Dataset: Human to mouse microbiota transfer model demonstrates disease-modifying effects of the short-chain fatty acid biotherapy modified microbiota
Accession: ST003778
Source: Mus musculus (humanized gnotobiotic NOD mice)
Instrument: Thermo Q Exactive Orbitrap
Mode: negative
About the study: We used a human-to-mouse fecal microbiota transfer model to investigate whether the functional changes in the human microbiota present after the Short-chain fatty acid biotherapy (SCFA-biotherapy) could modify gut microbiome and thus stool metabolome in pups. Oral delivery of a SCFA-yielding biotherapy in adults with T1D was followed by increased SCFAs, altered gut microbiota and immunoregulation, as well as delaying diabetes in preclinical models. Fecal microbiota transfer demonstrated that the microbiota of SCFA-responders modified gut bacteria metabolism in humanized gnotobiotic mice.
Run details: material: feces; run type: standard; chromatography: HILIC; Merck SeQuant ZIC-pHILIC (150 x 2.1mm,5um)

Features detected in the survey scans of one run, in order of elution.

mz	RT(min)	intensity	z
340.9580	8.60	3.2e4	-
544.8783	8.61	7.4e4	-
484.9463	8.61	7.0e4	-
288.9902	8.61	6.0e4	-
394.9280	8.61	5.6e4	-
377.9442	8.61	4.9e4	-
478.9018	8.61	4.6e4	-
225.0104	8.61	4.6e4	-
112.0597	8.61	3.1e4	-
350.9553	8.61	3.1e4	-
538.2908	8.63	3.1e4	-
85.9994	8.64	3.4e4	-
472.9172	8.64	3.4e4	-
460.8999	8.66	6.6e4	-
313.9246	8.66	5.6e4	-
484.9165	8.66	5.3e4	-
280.9387	8.66	3.1e4	-
612.8898	8.67	5.6e4	-
522.8934	8.67	5.2e4	-
132.0124	8.67	4.3e4	-
100.9782	8.67	3.0e4	-
189.0007	8.69	4.0e4	-
411.9048	8.69	3.9e4	-
130.0508	8.69	3.1e4	-
568.9273	8.69	3.1e4	-
366.9066	8.71	4.8e4	-
217.0288	8.71	4.2e4	-
590.9097	8.72	5.5e4	-
408.8977	8.72	3.8e4	-
355.9151	8.72	3.1e4	-
634.8713	8.74	5.5e4	-
333.9209	8.74	4.6e4	-
464.9341	8.74	3.5e4	-
178.8151	8.74	3.0e4	-
419.8907	8.75	6.8e4	-
336.9291	8.75	5.0e4	-
150.0019	8.75	3.3e4	-
389.9111	8.78	4.3e4	-
628.8600	8.78	3.5e4	-
464.8868	8.78	3.3e4	-
422.8970	8.80	5.2e4	-
189.0481	8.80	4.1e4	-
215.1287	8.82	5.4e4	-
386.9027	8.82	3.4e4	-
369.9147	8.83	4.9e4	-
165.0193	8.85	1.2e5	-
100.9924	8.88	3.2e4	-
101.0242	8.93	4.4e4	-
150.5586	8.94	4.9e4	-
100.9965	8.99	3.7e4	-
285.0979	9.02	4.9e4	-
313.9092	9.10	3.2e4	-
363.8600	9.15	3.2e4	-
156.0666	9.15	3.0e4	-
540.8106	9.17	7.4e4	-
450.8162	9.17	4.3e4	-
110.9757	9.28	1.4e5	-
197.0432	9.28	3.5e4	-
100.9785	9.28	3.0e4	-
109.0406	9.30	1.4e5	-
106.0410	9.30	1.1e5	-
185.6074	9.30	7.1e4	-
163.0619	9.30	6.2e4	-
111.0199	9.30	5.2e4	-
98.0246	9.30	5.1e4	-
344.8539	9.31	5.0e4	-
336.8959	9.33	4.6e4	-
393.2004	9.33	4.1e4	-
100.9923	9.33	3.4e4	-
325.9038	9.33	3.1e4	-
227.0926	9.34	3.1e4	-
183.0298	9.37	4.7e4	-
167.0497	9.41	3.5e4	-
526.8308	9.42	3.3e4	-
100.9976	9.42	3.2e4	-
365.3748	9.42	3.0e4	-
456.8326	9.44	1.2e5	-
142.0873	9.44	5.4e4	-
167.0231	9.44	4.6e4	-
356.0007	9.44	3.1e4	-
693.7629	9.44	3.0e4	-
628.7695	9.45	1.1e5	-
152.0114	9.45	4.9e4	-
379.8812	9.45	4.1e4	-
108.0213	9.47	5.8e4	-
100.9785	9.47	3.7e4	-
384.8748	9.47	3.0e4	-
123.0450	9.49	7.7e4	-
106.0410	9.50	1.3e5	-
478.8324	9.50	5.1e4	-
505.9906	9.50	3.0e4	-
522.8055	9.52	1.2e5	-
369.8544	9.52	3.3e4	-
395.8542	9.52	3.2e4	-
563.2943	9.55	3.1e4	-
210.0804	9.60	3.4e4	-
109.0406	9.61	8.5e4	-
111.0200	9.61	4.1e4	-
208.8565	9.61	3.9e4	-
114.0195	9.61	3.2e4	-
100.9771	9.63	3.4e4	-
100.9973	9.66	4.6e4	-
528.8006	9.66	3.3e4	-
329.8830	9.68	3.0e4	-
436.8447	9.69	3.2e4	-
100.9916	9.71	3.1e4	-
420.8772	9.72	4.4e4	-
534.8209	9.72	3.0e4	-
410.8245	9.74	5.7e4	-
442.8546	9.74	3.8e4	-
629.9030	9.74	3.0e4	-
381.8697	9.77	3.5e4	-
562.7960	9.79	7.4e4	-
516.7895	9.79	5.3e4	-
584.7948	9.79	4.6e4	-
294.0736	9.80	1.1e5	-
320.9020	9.82	3.9e4	-
542.8078	9.82	3.6e4	-
137.0243	9.84	6.1e4	-
353.8903	9.84	3.8e4	-
158.0458	9.85	3.8e4	-
409.8654	9.85	3.5e4	-
336.8912	9.87	5.7e4	-
425.8424	9.88	7.1e4	-
481.8422	9.88	3.8e4	-
617.7745	9.88	3.3e4	-
89.0243	9.90	1.5e5	-
405.8461	9.90	7.8e4	-
632.7941	9.90	3.4e4	-
372.8587	9.92	6.7e4	-
100.9926	9.93	4.0e4	-
746.7448	9.93	3.2e4	-
356.9040	9.95	1.1e5	-
511.8100	9.95	4.3e4	-
840.6980	9.98	8.7e4	-
345.3789	9.98	4.1e4	-
567.8000	9.98	3.0e4	-
414.8467	10.00	6.5e4	-
201.1132	10.03	1.1e5	-
553.7976	10.03	5.2e4	-
640.7793	10.03	4.5e4	-
353.8888	10.03	3.1e4	-
299.8821	10.04	5.4e4	-
439.8497	10.06	4.3e4	-
230.9361	10.08	3.3e4	-
106.0409	10.09	1.3e5	-
670.7560	10.09	4.0e4	-
715.7497	10.09	3.9e4	-
841.7077	10.09	3.3e4	-
417.9750	10.11	7.2e4	-
374.1022	10.11	3.6e4	-
924.6732	10.12	7.9e4	-
503.8232	10.14	1.0e5	-
147.0498	10.14	5.7e4	-
100.9783	10.14	3.6e4	-
147.0177	10.15	7.9e4	-
734.7331	10.15	6.3e4	-
738.7570	10.15	3.0e4	-
112.0120	10.17	3.2e4	-
407.8906	10.17	3.2e4	-
193.0351	10.19	1.1e5	-
230.9912	10.19	7.7e4	-
226.9560	10.19	5.8e4	-
387.8949	10.19	5.4e4	-
302.0566	10.19	5.0e4	-
685.7754	10.19	3.8e4	-
232.9881	10.19	3.3e4	-
288.1090	10.19	3.1e4	-
295.0669	10.20	1.1e5	-
101.0242	10.20	1.0e5	-
818.7089	10.20	5.5e4	-
213.0016	10.20	3.8e4	-
395.8797	10.20	3.0e4	-
117.0192	10.22	6.2e4	-
611.9540	10.22	4.6e4	-
100.9731	10.22	4.5e4	-
421.9044	10.22	3.6e4	-
437.8694	10.22	3.2e4	-
185.0033	10.23	1.4e5	-
718.7597	10.23	1.2e5	-
169.0116	10.25	1.2e5	-
85.0293	10.25	7.3e4	-
147.0456	10.25	3.2e4	-
119.0349	10.27	7.7e4	-
116.9284	10.27	7.3e4	-
568.8316	10.27	5.1e4	-
231.0119	10.27	4.8e4	-
334.9117	10.27	4.6e4	-
100.9784	10.27	4.1e4	-
523.9391	10.27	3.7e4	-
758.7530	10.27	3.4e4	-
462.8696	10.28	7.2e4	-
590.8129	10.28	7.0e4	-
802.7398	10.28	5.6e4	-
654.7843	10.28	3.6e4	-
377.9826	10.30	9.1e4	-
402.8718	10.30	5.4e4	-
668.7656	10.30	3.7e4	-
620.7826	10.31	4.7e4	-
147.0125	10.31	3.3e4	-
100.9915	10.31	3.0e4	-
192.0525	10.33	8.7e4	-
601.8005	10.33	4.1e4	-
375.8681	10.34	1.1e5	-
662.7683	10.34	5.8e4	-
144.0665	10.34	3.2e4	-
408.8545	10.36	1.3e5	-
908.7034	10.36	5.7e4	-
292.3971	10.36	4.1e4	-
345.8789	10.36	3.1e4	-
531.8081	10.38	4.3e4	-
100.9929	10.38	4.2e4	-
144.9708	10.38	3.8e4	-
401.3692	10.39	4.7e4	-
587.8008	10.41	4.2e4	-
771.7417	10.41	3.5e4	-
100.9743	10.41	3.5e4	-
693.7643	10.41	3.3e4	-
637.7749	10.41	3.0e4	-
117.0364	10.42	5.7e4	-
483.9465	10.42	5.7e4	-
492.8314	10.42	4.6e4	-
573.7958	10.42	3.3e4	-
325.9034	10.42	3.1e4	-
1014.6676	10.44	5.7e4	-
356.8842	10.44	5.0e4	-
589.9104	10.44	4.5e4	-
825.7258	10.44	4.2e4	1
361.9455	10.44	4.0e4	-
622.7530	10.47	4.9e4	-
190.0097	10.47	4.6e4	-
613.7983	10.47	3.9e4	-
841.7082	10.47	3.6e4	-
398.3606	10.47	3.2e4	-
170.9967	10.49	7.9e4	-
409.8654	10.49	5.7e4	-
235.9042	10.49	5.3e4	-
345.3789	10.49	5.0e4	-
100.9783	10.49	4.3e4	-
295.9742	10.49	3.1e4	-
373.8841	10.50	6.2e4	-
946.6604	10.50	5.5e4	-
520.8121	10.50	5.1e4	-
255.9815	10.50	4.8e4	-
507.8346	10.50	3.5e4	-
617.7743	10.50	3.2e4	-
106.0409	10.52	1.3e5	-
712.7443	10.52	6.8e4	-
481.8425	10.52	4.5e4	-
473.8578	10.52	3.9e4	-
768.7289	10.52	3.6e4	-
403.8623	10.52	3.3e4	-
150.0171	10.53	9.9e4	-
523.8186	10.53	8.7e4	-
212.0177	10.53	5.0e4	-
178.0145	10.53	4.3e4	-
428.8594	10.53	3.3e4	-
130.0872	10.55	5.6e4	-
333.8851	10.55	5.5e4	-
467.8294	10.55	5.3e4	-
352.8938	10.55	3.6e4	-
239.0872	10.55	3.3e4	-
161.0455	10.55	3.1e4	-
129.0385	10.57	1.4e5	-
259.0730	10.57	8.8e4	-
495.8359	10.57	4.6e4	-
471.0016	10.57	3.3e4	-
336.8906	10.58	6.8e4	-
559.8131	10.58	5.3e4	-
368.3832	10.58	4.3e4	-
858.7005	10.58	3.8e4	-
1030.6382	10.58	3.6e4	-
381.8694	10.58	3.4e4	-
369.8536	10.58	3.1e4	-
447.8328	10.60	7.2e4	-
1036.6480	10.60	4.3e4	-
453.8500	10.60	4.1e4	-
365.0374	10.60	3.8e4	3
715.7507	10.60	3.1e4	-
930.6882	10.61	1.2e5	-
100.9785	10.61	4.8e4	-
735.7471	10.61	3.9e4	-
659.7627	10.61	3.8e4	-
470.8368	10.63	9.3e4	-
348.3873	10.63	6.0e4	-
690.7580	10.63	5.0e4	-
632.7928	10.63	4.1e4	-
239.9295	10.63	3.2e4	-
134.9731	10.63	3.2e4	-
609.7872	10.65	7.0e4	-
576.8031	10.65	5.6e4	-
564.7921	10.65	5.4e4	-
579.8120	10.65	5.0e4	-
646.7764	10.65	4.6e4	-
431.8676	10.65	4.3e4	-
629.7861	10.66	5.3e4	-
252.1238	10.66	4.7e4	-
235.9536	10.66	3.9e4	-
247.9184	10.66	3.2e4	-
386.8671	10.68	5.1e4	-
442.8561	10.68	4.6e4	-
348.8873	10.68	4.2e4	-
341.8686	10.69	9.5e4	-
545.8131	10.69	3.9e4	-
665.7757	10.71	4.6e4	-
556.8065	10.72	6.6e4	-
144.9708	10.72	4.9e4	-
526.8334	10.72	4.5e4	-
534.8203	10.72	3.6e4	-
732.7441	10.72	3.0e4	-
286.8906	10.77	4.1e4	-
100.9734	10.77	3.4e4	-
272.0185	10.77	3.3e4	-
178.8152	10.79	3.3e4	-
121.0133	10.79	3.0e4	-
358.9141	10.80	3.3e4	-
314.1244	10.82	1.1e5	-
511.8466	10.82	3.5e4	-
473.8869	10.83	5.2e4	-
652.8633	10.83	4.1e4	-
405.8839	10.83	3.6e4	-
344.9156	10.85	1.2e5	-
450.8796	10.85	1.0e5	-
122.0274	10.85	3.0e4	-
420.9022	10.87	1.4e5	-
612.8725	10.87	8.9e4	-
503.8996	10.87	4.6e4	-
140.0716	10.87	4.3e4	-
428.8893	10.87	4.3e4	-
462.9458	10.87	4.2e4	-
556.8824	10.87	3.6e4	-
117.0556	10.87	3.0e4	-
182.0433	10.88	6.9e4	-
567.8372	10.88	5.7e4	-
322.0789	10.88	4.9e4	-
207.0274	10.88	4.8e4	-
204.9906	10.88	4.7e4	-
400.9835	10.88	4.7e4	-
408.9312	10.88	4.0e4	-
368.9477	10.88	3.5e4	-
372.8984	10.88	3.3e4	-
495.8770	10.88	3.0e4	-
367.9585	10.90	9.4e4	-
121.0200	10.90	8.9e4	-
357.0586	10.90	8.2e4	-
258.9478	10.90	6.9e4	-
556.8442	10.90	6.7e4	-
137.0244	10.90	6.2e4	-
619.3691	10.90	6.1e4	-
461.9119	10.90	6.1e4	-
230.0306	10.90	6.0e4	-
456.9110	10.90	5.2e4	-
389.9137	10.90	5.2e4	-
278.9441	10.90	4.6e4	-
500.8929	10.90	4.1e4	-
361.9049	10.90	4.1e4	-
245.0385	10.90	4.1e4	-
441.9404	10.90	4.0e4	-
315.4401	10.90	4.0e4	-
514.8555	10.90	4.0e4	-
534.8586	10.90	3.8e4	-
526.9067	10.90	3.7e4	-
441.0148	10.90	3.7e4	-
154.9475	10.90	3.6e4	-
364.9113	10.91	1.2e5	-
342.0662	10.91	1.1e5	-
535.2890	10.91	1.1e5	-
291.9339	10.91	1.0e5	-
453.9258	10.91	8.6e4	2
434.9201	10.91	8.3e4	-
379.0403	10.91	8.1e4	-
124.0014	10.91	6.8e4	-
416.9179	10.91	6.5e4	-
420.9410	10.91	6.3e4	-
377.0330	10.91	5.5e4	-
222.9920	10.91	5.4e4	-
374.9658	10.91	5.2e4	-
355.9491	10.91	5.0e4	-
344.9540	10.91	5.0e4	-
122.0364	10.91	4.5e4	-
665.8144	10.91	3.8e4	-
223.7980	10.91	3.1e4	-
314.9773	10.93	9.5e4	-
244.0436	10.93	9.4e4	-
506.9860	10.93	7.9e4	-
401.0221	10.93	7.9e4	-
355.9106	10.93	7.7e4	-
145.9835	10.93	7.0e4	-
473.9230	10.93	6.8e4	-
348.4259	10.93	6.8e4	-
288.1087	10.93	6.7e4	-
109.0294	10.93	6.2e4	-
522.8815	10.93	6.2e4	-
401.4073	10.93	6.1e4	-
108.0216	10.93	5.1e4	-
397.9362	10.93	5.0e4	-
393.2013	10.93	4.9e4	-
417.9325	10.93	4.6e4	-
559.8906	10.93	4.4e4	-
211.0420	10.93	3.7e4	-
